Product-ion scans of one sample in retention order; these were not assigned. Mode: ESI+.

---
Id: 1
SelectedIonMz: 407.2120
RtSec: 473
mz: [105.0381, 165.0869, 172.0950, 187.0770, 205.0863, 211.1526, 211.1857, 215.0644, 235.1384, 245.1240, 261.1880, 293.1821, 319.2304, 319.2480, 325.2257, 345.2491, 347.2202, 349.1956, 349.2109, 349.2393, 350.2112, 351.1819, 367.1773, 389.1964, 389.2284, 389.2411, 389.2647, 390.2262]
h: [182, 142, 155, 999, 156, 150, 205, 192, 147, 187, 190, 147, 532, 163, 267, 187, 230, 298, 302, 363, 150, 155, 173, 149, 201, 282, 287, 144]

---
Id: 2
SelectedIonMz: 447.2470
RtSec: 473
mz: [123.0783, 169.0867, 179.1346, 199.1239, 213.0974, 270.1539, 277.1501, 287.2255, 295.1541, 309.1276, 359.1823, 359.2574, 360.2609, 360.2748, 385.2842, 386.2678, 386.2880, 387.2173, 389.2036, 389.2291, 389.2595, 390.2339, 391.1754, 409.2531, 429.2341, 429.2700, 430.2311, 430.2838]
h: [247, 235, 325, 257, 342, 280, 301, 391, 338, 222, 251, 999, 786, 300, 244, 330, 378, 803, 418, 988, 395, 325, 342, 367, 712, 400, 272, 432]

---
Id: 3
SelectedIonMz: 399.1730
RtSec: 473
mz: [105.0731, 154.0853, 205.0928, 207.0606, 232.1392, 238.1317, 243.0894, 244.0829, 281.1376, 283.1196, 284.1177, 285.0899, 297.1366, 327.1447, 328.1550, 343.1282, 343.1421, 344.1353, 354.2003, 358.2011, 358.2155, 359.1751, 371.1965, 381.2097, 381.2643, 381.3175, 382.2107, 389.7538]
h: [95, 95, 99, 97, 95, 129, 107, 107, 334, 254, 95, 93, 345, 999, 112, 214, 454, 140, 93, 105, 212, 127, 99, 103, 142, 136, 159, 97]

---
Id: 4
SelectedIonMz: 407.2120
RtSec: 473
mz: [112.1108, 121.1033, 133.1016, 165.0959, 168.0983, 175.1615, 186.1023, 187.0731, 187.0902, 225.1704, 235.1345, 243.0919, 283.2249, 293.1462, 305.2397, 319.2303, 319.2697, 347.2222, 349.1368, 349.1984, 349.2401, 350.2395, 363.2504, 367.1937, 389.2263, 389.2580, 389.2789, 390.2041]
h: [307, 205, 333, 209, 252, 337, 230, 541, 234, 212, 318, 274, 439, 238, 355, 296, 314, 253, 223, 296, 605, 274, 241, 293, 701, 644, 999, 303]

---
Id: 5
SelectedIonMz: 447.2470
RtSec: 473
mz: [123.0804, 155.0792, 225.1268, 234.0965, 286.1801, 304.1436, 306.2142, 319.1457, 319.1989, 325.0876, 359.2584, 360.2662, 373.2451, 385.2816, 387.2194, 389.2289, 403.2824, 404.2406, 407.2431, 407.2705, 409.2500, 409.2647, 410.2623, 429.2172, 429.2587, 429.2754, 430.2287, 430.2703]
h: [226, 285, 231, 326, 253, 339, 312, 321, 317, 521, 689, 485, 231, 783, 633, 852, 303, 249, 258, 285, 339, 321, 303, 421, 999, 295, 226, 489]

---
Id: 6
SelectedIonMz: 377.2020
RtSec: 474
mz: [113.0700, 123.0807, 131.0852, 149.1342, 167.1549, 167.1660, 173.1293, 179.0776, 189.1023, 213.1635, 221.1130, 233.0587, 233.1553, 263.1324, 274.1549, 289.2111, 295.2357, 295.2479, 296.1646, 296.2480, 315.2284, 317.1718, 318.1957, 319.1889, 320.1925, 320.2043, 359.2231, 360.2162]
h: [92, 155, 96, 92, 208, 177, 86, 83, 92, 157, 96, 106, 100, 230, 110, 98, 485, 157, 165, 118, 116, 136, 171, 999, 117, 84, 489, 93]

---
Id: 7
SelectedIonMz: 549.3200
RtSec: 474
mz: [132.9911, 201.1634, 218.1620, 246.1391, 265.1195, 284.1733, 295.1937, 310.6638, 370.0213, 395.2196, 405.2289, 407.2382, 407.2826, 415.3071, 431.2818, 446.2293, 475.2159, 487.3010, 488.3063, 489.3071, 505.3361, 509.2906, 509.3288, 514.3716, 519.3167, 531.3076, 532.2972, 532.3304]
h: [218, 264, 181, 222, 185, 243, 999, 285, 176, 340, 248, 285, 193, 327, 252, 311, 222, 185, 193, 189, 348, 222, 206, 390, 185, 256, 260, 231]

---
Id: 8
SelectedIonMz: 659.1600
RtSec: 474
mz: [87.0496, 112.1160, 142.1257, 144.1076, 149.0204, 171.0021, 207.0598, 207.0711, 208.0673, 211.8212, 227.0976, 229.0498, 247.0654, 265.1080, 292.2474, 355.2293, 377.2097, 395.0724, 401.2117, 423.2529, 424.2920, 435.1017, 436.1198, 578.2979, 602.4499, 630.3425, 641.2577, 642.3436]
h: [60, 57, 39, 60, 50, 100, 103, 239, 34, 59, 43, 999, 51, 337, 47, 38, 36, 58, 34, 45, 44, 122, 35, 43, 63, 53, 46, 47]

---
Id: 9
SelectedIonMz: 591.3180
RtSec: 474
mz: [100.1158, 106.0653, 140.0799, 171.1229, 173.1317, 193.1199, 205.0866, 247.1042, 260.1684, 264.1582, 264.1732, 321.2072, 353.2081, 359.1802, 363.1951, 376.1687, 393.7192, 396.3796, 407.2033, 418.2100, 420.1635, 449.2281, 535.2985, 573.3682, 574.2554, 574.3515, 574.3755, 591.3260]
h: [28, 38, 24, 35, 22, 20, 20, 24, 29, 36, 26, 20, 20, 22, 21, 41, 20, 23, 30, 21, 37, 24, 24, 20, 20, 28, 45, 999]

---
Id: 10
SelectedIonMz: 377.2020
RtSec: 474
mz: [100.1085, 119.0872, 121.1049, 123.0825, 125.0628, 167.1522, 173.0986, 194.1251, 213.1618, 214.1324, 219.1316, 249.1097, 249.2288, 265.1117, 277.1908, 279.1576, 290.2155, 295.2383, 305.1768, 305.1904, 307.1891, 311.1034, 319.1604, 319.1887, 319.2327, 320.1955, 333.2451, 359.2211]
h: [63, 70, 64, 149, 118, 79, 85, 63, 336, 82, 66, 66, 70, 66, 73, 71, 66, 999, 116, 85, 103, 63, 84, 897, 123, 133, 155, 216]

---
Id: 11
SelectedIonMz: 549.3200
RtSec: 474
mz: [112.1157, 195.1298, 203.1265, 230.1709, 265.1135, 290.1074, 294.1342, 295.1955, 331.1420, 355.0894, 367.1469, 367.1811, 382.2086, 390.2846, 413.3178, 432.3207, 433.3292, 447.2689, 451.2881, 467.1853, 467.2634, 489.2467, 489.2926, 490.2690, 508.2597, 508.2827, 531.2983, 532.4109]
h: [599, 443, 504, 469, 382, 678, 400, 730, 999, 487, 513, 356, 391, 408, 426, 530, 400, 938, 391, 443, 478, 504, 808, 382, 902, 419, 571, 539]

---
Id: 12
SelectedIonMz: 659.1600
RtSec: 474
mz: [105.0412, 149.0231, 163.1515, 171.0183, 207.0649, 207.0778, 209.1331, 222.1621, 229.0491, 230.0531, 250.1573, 265.1101, 272.1369, 332.2532, 374.2820, 413.1287, 435.1072, 493.1512, 497.4913, 529.3496, 570.4561, 578.2052, 613.3339, 623.3067, 633.2919, 637.3786, 641.2914, 641.8242]
h: [40, 63, 35, 52, 245, 110, 33, 45, 999, 92, 42, 441, 37, 41, 35, 45, 231, 44, 66, 106, 84, 41, 62, 37, 38, 51, 62, 53]

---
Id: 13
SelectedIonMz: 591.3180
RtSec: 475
mz: [93.0393, 97.0388, 112.1122, 123.0787, 135.0793, 137.0985, 182.1387, 184.0886, 217.1324, 229.1906, 279.1190, 333.7206, 349.1750, 353.1216, 370.1042, 375.2317, 393.1488, 419.1377, 430.2088, 430.7245, 434.0355, 471.2138, 491.2879, 493.2726, 505.3129, 554.3245, 573.2899, 573.3517]
h: [518, 481, 388, 398, 388, 370, 675, 398, 361, 925, 416, 481, 472, 379, 481, 546, 435, 379, 573, 370, 444, 490, 435, 361, 592, 582, 370, 999]

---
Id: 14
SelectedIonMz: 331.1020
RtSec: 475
mz: [83.0482, 175.0158, 176.0181, 193.0832, 227.0522, 273.1425, 273.1553, 274.1506]
h: [34, 999, 42, 109, 36, 122, 66, 21]

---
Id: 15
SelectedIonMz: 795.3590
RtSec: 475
mz: [409.1731, 409.1862, 409.2676, 410.1808, 418.2826, 795.3685]
h: [999, 370, 23, 246, 21, 31]

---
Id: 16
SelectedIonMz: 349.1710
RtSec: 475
mz: [95.0894, 105.0697, 107.0885, 109.0697, 121.1019, 123.0731, 123.0782, 123.1217, 133.1004, 133.1148, 137.0941, 147.1185, 165.1373, 190.1732, 192.1451, 193.1289, 195.0993, 208.0912, 213.2407, 263.1307, 291.1575, 291.1897, 292.2080, 301.1241, 303.1972, 303.2569, 331.1898, 331.2018]
h: [41, 31, 78, 32, 52, 29, 57, 50, 36, 36, 60, 44, 34, 48, 62, 36, 38, 37, 55, 38, 999, 87, 46, 36, 29, 29, 46, 33]

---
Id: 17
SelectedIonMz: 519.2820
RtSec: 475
mz: [112.1124, 149.0581, 153.0958, 196.1035, 207.0693, 221.0768, 234.1278, 249.1569, 277.2319, 290.0402, 309.1260, 377.2329, 381.1707, 384.2727, 389.2317, 393.2372, 407.2291, 417.2655, 418.3101, 419.1434, 420.2752, 425.3105, 437.1432, 439.2995, 459.2701, 475.2672, 479.0808, 501.3136]
h: [569, 462, 446, 553, 495, 470, 446, 405, 413, 487, 462, 396, 545, 999, 421, 446, 594, 479, 685, 462, 512, 487, 503, 569, 421, 462, 396, 835]

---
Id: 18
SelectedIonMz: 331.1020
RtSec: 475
mz: [123.0812, 175.0165, 176.0137, 176.0280, 193.0855, 218.1742, 245.1234, 273.1484, 274.1536, 275.0722, 314.2844]
h: [59, 999, 26, 28, 206, 21, 27, 436, 27, 27, 21]

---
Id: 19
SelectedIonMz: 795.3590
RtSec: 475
mz: [112.1099, 249.1761, 265.1219, 266.1636, 280.2678, 315.1967, 409.1767, 410.1845, 411.1740, 451.2968, 454.3199, 476.1891, 476.2666, 489.3504, 492.2478, 517.2349, 577.3306, 626.3977, 658.8862, 659.2580, 697.5269, 710.4095, 728.4233, 777.5128, 787.3424]
h: [25, 25, 26, 23, 20, 23, 999, 40, 25, 47, 25, 31, 44, 29, 21, 44, 28, 20, 33, 21, 21, 39, 31, 21, 21]

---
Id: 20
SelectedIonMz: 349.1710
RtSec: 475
mz: [107.0889, 120.0953, 123.0498, 125.0956, 133.1004, 135.1178, 137.0989, 145.1029, 148.1187, 153.1301, 161.1346, 181.0315, 199.1460, 212.2391, 221.1545, 222.1219, 248.1499, 263.0383, 287.2015, 289.2202, 291.1613, 291.2010, 292.1542, 292.1709, 303.1886, 327.0825, 331.1845, 331.2251]
h: [64, 76, 68, 84, 62, 72, 59, 69, 68, 84, 86, 57, 64, 67, 84, 67, 56, 67, 71, 60, 999, 114, 92, 82, 72, 58, 69, 54]

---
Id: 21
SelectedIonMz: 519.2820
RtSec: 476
mz: [136.0797, 247.1590, 254.1858, 271.2012, 311.6848, 321.2252, 404.2466, 457.3312, 458.3249, 460.2049, 461.2514, 501.2988, 502.2687]
h: [447, 267, 475, 371, 284, 300, 376, 273, 295, 497, 999, 486, 289]

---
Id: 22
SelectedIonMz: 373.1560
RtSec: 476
mz: [91.0566, 105.0332, 107.0830, 119.0883, 126.1276, 149.1423, 150.0954, 161.0969, 175.0147, 175.0224, 176.0198, 176.0283, 193.0890, 195.1086, 213.0285, 231.0775, 243.0470, 261.0455, 261.0573, 292.2118, 314.2139, 315.1605, 317.1212, 332.2352, 333.1681, 333.1805, 333.2057, 333.2183]
h: [33, 32, 30, 39, 38, 27, 25, 30, 999, 491, 55, 45, 30, 28, 25, 51, 25, 64, 85, 26, 55, 46, 285, 40, 687, 351, 107, 27]

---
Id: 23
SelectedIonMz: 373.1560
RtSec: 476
mz: [93.0729, 105.0366, 107.0842, 118.0957, 119.0882, 121.0988, 140.0900, 151.0758, 159.0805, 159.1204, 175.0166, 193.1332, 210.1107, 231.0793, 250.1891, 254.2508, 261.0544, 262.0568, 282.2724, 282.2842, 289.1880, 292.1277, 292.2299, 317.1144, 317.1259, 327.2327, 333.1689, 355.1925]
h: [23, 23, 45, 21, 28, 22, 24, 24, 22, 24, 727, 36, 31, 88, 29, 38, 99, 33, 24, 33, 24, 27, 40, 49, 34, 23, 999, 23]

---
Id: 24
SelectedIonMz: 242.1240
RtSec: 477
mz: [144.0840, 171.1024, 172.1098, 172.1208, 185.1199, 196.1114, 200.1078, 201.1114, 201.1217, 209.1218, 209.1291, 212.1101, 213.1099, 214.1169, 214.1341, 224.1437, 226.1254, 227.1378]
h: [32, 40, 28, 53, 26, 24, 999, 86, 26, 67, 32, 258, 30, 20, 43, 37, 58, 24]

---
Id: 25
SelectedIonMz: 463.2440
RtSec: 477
mz: [203.1095, 235.0301, 261.1389, 267.1205, 300.1959, 309.1812, 319.1947, 325.1573, 325.1743, 328.2080, 332.1074, 335.2226, 361.2735, 364.1850, 375.2489, 375.2855, 401.2633, 403.2477, 404.2440, 405.2164, 405.2323, 405.2543, 445.2481, 445.2697, 445.3039, 446.2600, 446.2859, 463.2395]
h: [75, 66, 105, 132, 65, 94, 158, 82, 122, 65, 68, 113, 74, 75, 169, 80, 79, 74, 76, 95, 121, 72, 253, 148, 103, 107, 68, 999]

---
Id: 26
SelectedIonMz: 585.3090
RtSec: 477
mz: [112.1134, 117.0958, 125.0946, 153.0920, 157.0948, 171.0974, 171.1081, 171.1193, 204.1504, 207.0731, 227.1248, 241.1413, 245.1384, 278.2535, 279.1590, 315.2498, 355.0846, 379.2207, 397.2132, 397.2312, 417.3277, 433.1841, 435.2399, 514.3309, 526.2372, 531.8329, 549.3115, 585.3167]
h: [51, 53, 56, 58, 42, 116, 151, 58, 40, 52, 127, 52, 93, 42, 54, 48, 59, 64, 102, 89, 46, 41, 57, 51, 56, 55, 73, 999]

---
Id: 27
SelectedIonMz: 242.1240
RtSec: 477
mz: [82.0358, 105.0367, 132.0811, 137.1330, 143.0867, 147.0849, 157.0912, 157.1021, 158.0943, 159.1145, 160.0797, 172.1147, 185.1226, 186.0906, 187.1143, 188.1072, 198.0903, 200.1060, 200.1148, 201.1104, 208.1110, 209.1193, 212.1083, 212.1211, 213.1087, 214.1328, 224.1474, 227.1295]
h: [34, 42, 52, 33, 49, 79, 51, 35, 37, 35, 72, 41, 43, 100, 40, 34, 44, 999, 330, 208, 58, 119, 317, 66, 64, 74, 37, 39]

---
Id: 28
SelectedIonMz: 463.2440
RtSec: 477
mz: [181.0932, 187.1156, 204.1249, 233.1155, 237.2109, 281.1419, 293.1818, 303.1569, 319.1829, 333.2379, 363.1279, 366.2106, 371.1528, 375.2471, 375.2643, 375.3056, 376.2559, 401.3049, 403.2517, 405.2364, 405.2610, 416.2711, 419.2849, 422.2740, 428.3627, 445.2470, 445.2606, 446.2910]
h: [380, 352, 341, 374, 419, 330, 330, 397, 453, 307, 290, 441, 307, 999, 438, 469, 366, 296, 458, 402, 944, 486, 397, 347, 307, 926, 957, 402]

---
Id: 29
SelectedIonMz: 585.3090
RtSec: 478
mz: [105.0375, 115.0794, 117.0899, 125.0936, 153.0932, 153.1007, 168.1417, 171.0981, 204.1936, 227.1270, 227.1389, 229.0466, 241.1505, 278.1647, 305.1742, 314.2353, 345.2253, 365.1994, 392.1156, 397.2156, 481.3794, 521.3597, 545.1550, 549.2993, 550.2602, 564.2751, 567.2407, 585.3141]
h: [53, 55, 144, 141, 41, 54, 54, 71, 67, 40, 90, 40, 80, 41, 54, 64, 43, 45, 51, 97, 47, 54, 78, 51, 56, 54, 43, 999]

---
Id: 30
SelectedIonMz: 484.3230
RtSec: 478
mz: [101.0608, 117.0953, 135.0865, 159.1049, 171.1194, 249.1613, 250.1614, 262.1858, 305.1250, 338.2285, 360.2523, 365.2761, 372.2666, 385.2407, 406.1712, 466.3122, 467.2968]
h: [999, 48, 22, 61, 40, 22, 22, 27, 27, 23, 32, 22, 59, 20, 23, 25, 36]

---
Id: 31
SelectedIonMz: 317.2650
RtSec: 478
mz: [67.0628, 105.0775, 106.0680, 107.0754, 149.1022, 153.1395, 154.1416, 229.2003, 235.2195, 236.2183, 236.2301, 300.1696]
h: [23, 20, 21, 21, 25, 999, 71, 20, 791, 36, 21, 23]

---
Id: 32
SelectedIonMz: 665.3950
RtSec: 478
mz: [112.1122, 138.0370, 164.1524, 211.1147, 265.1067, 551.6345, 583.3074, 595.9332, 606.3599, 609.1690]
h: [211, 197, 174, 227, 999, 224, 180, 224, 251, 287]

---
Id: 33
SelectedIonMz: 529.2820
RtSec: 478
mz: [112.1107, 149.0262, 189.0627, 207.0754, 209.1645, 235.1661, 275.1715, 282.1747, 290.1585, 297.0491, 298.0533, 339.0842, 339.1022, 341.1687, 343.2027, 352.2332, 355.0767, 355.0898, 356.0847, 394.1440, 398.2291, 407.2077, 413.1310, 415.1774, 511.3138, 511.3685, 526.2920, 529.2854]
h: [73, 248, 159, 74, 78, 122, 115, 140, 94, 170, 112, 209, 73, 83, 88, 75, 262, 395, 122, 107, 117, 104, 144, 123, 96, 91, 83, 999]

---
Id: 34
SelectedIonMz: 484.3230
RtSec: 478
mz: [101.0606, 102.0653, 123.0835, 145.1066, 159.1039, 235.1548, 384.2778, 443.2149, 484.3172]
h: [999, 57, 40, 37, 51, 26, 23, 31, 98]

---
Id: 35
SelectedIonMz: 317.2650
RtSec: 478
mz: [107.0749, 153.1401, 154.1459, 235.2176, 236.2201, 276.1443]
h: [39, 999, 48, 668, 48, 34]

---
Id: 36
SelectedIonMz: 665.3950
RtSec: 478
mz: [245.1523, 265.1105, 277.1988, 353.2161, 413.1337, 497.2300, 525.3422, 606.3711, 613.6301, 624.1020, 624.1224, 648.3501]
h: [203, 999, 161, 158, 168, 206, 174, 229, 187, 239, 303, 229]

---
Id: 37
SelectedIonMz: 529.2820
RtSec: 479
mz: [91.0555, 101.0589, 112.1089, 112.1280, 135.0831, 149.0198, 207.0628, 264.1209, 297.0399, 297.0595, 298.0497, 315.2302, 355.0852, 386.1554, 390.3412, 400.0425, 418.3204, 441.1198, 457.1895, 469.2578, 469.3278, 471.2203, 487.2757, 489.2437, 489.2890, 509.4044, 512.3060, 512.3480]
h: [262, 378, 357, 323, 298, 518, 402, 323, 457, 347, 633, 292, 999, 311, 274, 500, 619, 384, 378, 433, 262, 274, 274, 298, 643, 268, 567, 347]

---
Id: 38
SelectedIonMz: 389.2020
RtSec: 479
mz: [93.0710, 123.0444, 123.0830, 132.9955, 137.1053, 159.1160, 181.0857, 182.1356, 193.0843, 203.1028, 203.1114, 205.0848, 209.0816, 219.1130, 251.1246, 251.1460, 261.1461, 263.1668, 264.1710, 313.1735, 329.1737, 331.1776, 331.1920, 349.1623, 371.2220, 372.2357, 373.2550, 389.2021]
h: [62, 61, 103, 83, 56, 72, 86, 86, 224, 112, 109, 74, 59, 58, 160, 73, 221, 131, 159, 110, 72, 236, 999, 86, 273, 61, 88, 216]

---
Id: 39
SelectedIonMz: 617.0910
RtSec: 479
mz: [101.0597, 117.0583, 149.0177, 149.1361, 207.0687, 229.2713, 245.0197, 245.0414, 287.1447, 299.1531, 308.2280, 318.1253, 378.2116, 390.1879, 393.0585, 437.1977, 442.3103, 449.2306, 454.2392, 459.0416, 469.1524, 559.3979, 590.3434, 598.3441, 599.1114, 599.1442, 599.3300, 600.1233]
h: [616, 694, 505, 450, 598, 379, 515, 999, 363, 584, 371, 537, 402, 363, 852, 347, 394, 387, 394, 379, 474, 458, 552, 584, 482, 639, 347, 347]

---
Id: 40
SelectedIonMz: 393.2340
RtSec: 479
mz: [135.0799, 135.0865, 151.1118, 158.1153, 197.0797, 197.1179, 209.0795, 213.1399, 247.2113, 251.1622, 255.1181, 305.2507, 305.2664, 306.2538, 311.1300, 317.2089, 319.1907, 331.2590, 333.2189, 335.2117, 335.2248, 352.2145, 353.1776, 353.1919, 361.1652, 375.2367, 375.2512, 376.2463]
h: [145, 225, 141, 250, 301, 148, 202, 175, 143, 229, 284, 367, 201, 442, 207, 999, 260, 209, 225, 263, 883, 342, 606, 793, 143, 187, 514, 216]

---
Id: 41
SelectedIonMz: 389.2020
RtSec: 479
mz: [121.1009, 123.0802, 135.0847, 139.9995, 159.1122, 163.1207, 182.1247, 193.0820, 193.0961, 203.1057, 205.1290, 216.1058, 219.1016, 225.0819, 227.1465, 233.1189, 247.1342, 251.1260, 253.1481, 261.1454, 261.2501, 289.1790, 314.1867, 329.1841, 331.1894, 332.1841, 349.2059, 371.2073]
h: [110, 180, 89, 71, 81, 158, 76, 403, 141, 90, 92, 69, 80, 71, 79, 73, 65, 415, 72, 109, 69, 82, 163, 110, 999, 170, 218, 92]

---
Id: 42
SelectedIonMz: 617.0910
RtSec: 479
mz: [101.0570, 173.0958, 187.0086, 204.1372, 223.0636, 229.0506, 229.0694, 253.1917, 304.1934, 360.7204, 413.1234, 414.2243, 429.2928, 453.1305, 482.3196, 483.3003, 511.7692, 518.3277, 542.4295, 553.2533, 554.3663, 587.8672, 599.3452, 600.3953, 600.8407, 608.3284, 608.7903, 617.1002]
h: [318, 158, 190, 158, 316, 163, 240, 213, 190, 126, 119, 137, 137, 124, 157, 140, 124, 255, 203, 174, 269, 129, 155, 200, 126, 145, 137, 999]

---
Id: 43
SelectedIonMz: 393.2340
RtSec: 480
mz: [115.0494, 117.0751, 131.0928, 141.0715, 155.0461, 170.0731, 195.0950, 197.0767, 197.0864, 207.1363, 237.1656, 248.2060, 249.1842, 255.1271, 305.2477, 317.2051, 318.2167, 331.2587, 333.2055, 335.2226, 347.2568, 353.1810, 353.1947, 353.2130, 373.9518, 375.2217, 375.2454, 375.2596]
h: [127, 130, 157, 266, 198, 198, 139, 413, 137, 175, 200, 150, 227, 238, 999, 542, 132, 181, 193, 932, 161, 498, 416, 214, 207, 147, 427, 271]

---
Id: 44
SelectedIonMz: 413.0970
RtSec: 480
mz: [119.0859, 149.0239, 150.0260, 189.0555, 190.0606, 207.0646, 297.0399, 298.0446, 355.0828, 356.0885]
h: [47, 639, 30, 373, 34, 172, 999, 121, 290, 51]

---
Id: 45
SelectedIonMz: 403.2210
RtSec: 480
mz: [107.0845, 137.0604, 149.1043, 165.0558, 203.1143, 205.0861, 223.1892, 249.1094, 254.1095, 261.1920, 275.1559, 302.2444, 303.2514, 304.1190, 304.1837, 320.2645, 321.2568, 321.2702, 322.2071, 322.2810, 345.1995, 345.2176, 346.1820, 362.1494, 363.1794, 385.2433, 386.1963, 386.2091]
h: [128, 90, 175, 416, 121, 94, 93, 118, 101, 90, 164, 94, 140, 118, 162, 274, 999, 308, 99, 107, 304, 116, 99, 201, 125, 266, 127, 97]

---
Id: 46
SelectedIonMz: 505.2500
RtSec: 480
mz: [135.0862, 170.1992, 195.1105, 207.0714, 210.1251, 247.1405, 276.2135, 293.1349, 295.1897, 304.1798, 314.1843, 391.2140, 435.2378, 443.2784, 443.3282, 444.2849, 445.2628, 447.2252, 447.7130, 448.2818, 454.2144, 454.2289, 461.2629, 464.2137, 487.0471, 487.2736, 487.2992, 488.2476]
h: [299, 276, 257, 276, 323, 257, 290, 257, 999, 267, 257, 253, 281, 276, 533, 267, 931, 602, 309, 341, 403, 551, 262, 536, 267, 351, 492, 314]

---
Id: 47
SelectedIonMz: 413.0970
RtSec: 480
mz: [119.0854, 149.0238, 189.0569, 190.0577, 207.0665, 281.0463, 297.0398, 298.0443, 355.0833, 356.1028]
h: [86, 689, 341, 24, 144, 29, 999, 108, 233, 26]

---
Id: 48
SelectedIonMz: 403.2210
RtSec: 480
mz: [105.0379, 109.1118, 112.0850, 124.0794, 133.0980, 147.1162, 152.0679, 159.1164, 165.0586, 188.1139, 193.0961, 196.0367, 259.1690, 264.0916, 270.1599, 275.1662, 302.2549, 303.2459, 313.1402, 320.2603, 321.2620, 322.2649, 341.2580, 345.1940, 345.2150, 362.2108, 363.2035, 385.2403]
h: [70, 67, 66, 103, 65, 74, 69, 68, 552, 67, 62, 64, 78, 79, 67, 147, 105, 98, 61, 72, 999, 91, 96, 121, 164, 61, 143, 138]

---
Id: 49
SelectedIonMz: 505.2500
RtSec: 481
mz: [91.0571, 215.1521, 295.1929, 312.9710, 322.3171, 337.1280, 362.7007, 383.1937, 401.2755, 403.2836, 405.1969, 417.3017, 430.2229, 445.2587, 447.2170, 447.2599, 447.3210, 447.3506, 448.2314, 449.2951, 454.2274, 454.7403, 464.2101, 477.7298, 487.2414, 487.3049, 488.2719, 505.2565]
h: [29, 38, 85, 41, 37, 35, 34, 39, 82, 31, 28, 61, 29, 79, 94, 42, 30, 41, 29, 35, 36, 48, 38, 66, 28, 48, 33, 999]

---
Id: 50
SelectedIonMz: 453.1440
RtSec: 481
mz: [101.0580, 112.1096, 133.1017, 134.1136, 135.0854, 148.1154, 164.0453, 167.0750, 169.1041, 179.0512, 209.1197, 214.0756, 253.1187, 275.2009, 320.1381, 327.1485, 329.2464, 392.2135, 393.2518, 395.2416, 407.2761, 412.2165, 412.2564, 413.1555, 413.2039, 413.2648, 422.2730, 435.3070]
h: [31, 33, 43, 73, 29, 35, 36, 36, 31, 31, 29, 29, 29, 40, 29, 42, 34, 35, 29, 51, 35, 33, 999, 41, 64, 185, 27, 30]

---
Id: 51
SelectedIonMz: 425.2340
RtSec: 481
mz: [89.0675, 112.1100, 121.1052, 124.1239, 135.0423, 135.1135, 136.1264, 147.0991, 158.0803, 168.0634, 175.1573, 191.0706, 195.0973, 210.0770, 227.1524, 243.1733, 252.1243, 271.1778, 301.2643, 320.2166, 325.2019, 326.1967, 361.6716, 367.2173, 382.3391, 384.1824, 385.2308, 389.6995]
h: [632, 553, 388, 295, 345, 546, 388, 295, 273, 295, 280, 280, 273, 402, 395, 338, 999, 381, 345, 288, 367, 417, 367, 489, 302, 546, 280, 604]

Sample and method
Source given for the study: cover crops
Preparation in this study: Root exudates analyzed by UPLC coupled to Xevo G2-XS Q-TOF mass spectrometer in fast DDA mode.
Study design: Root exudates of about 19 cover crop species were profiled by untapped LC-MS/MS in data-dependent acquisition mode. Each species has about three replicates, alongside pooled QC and blank samples. The design supports comparing exudate profiles between species.
Material: root exudate
Data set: CoverCrop RootExudates LCMS/MS DDA
Accession: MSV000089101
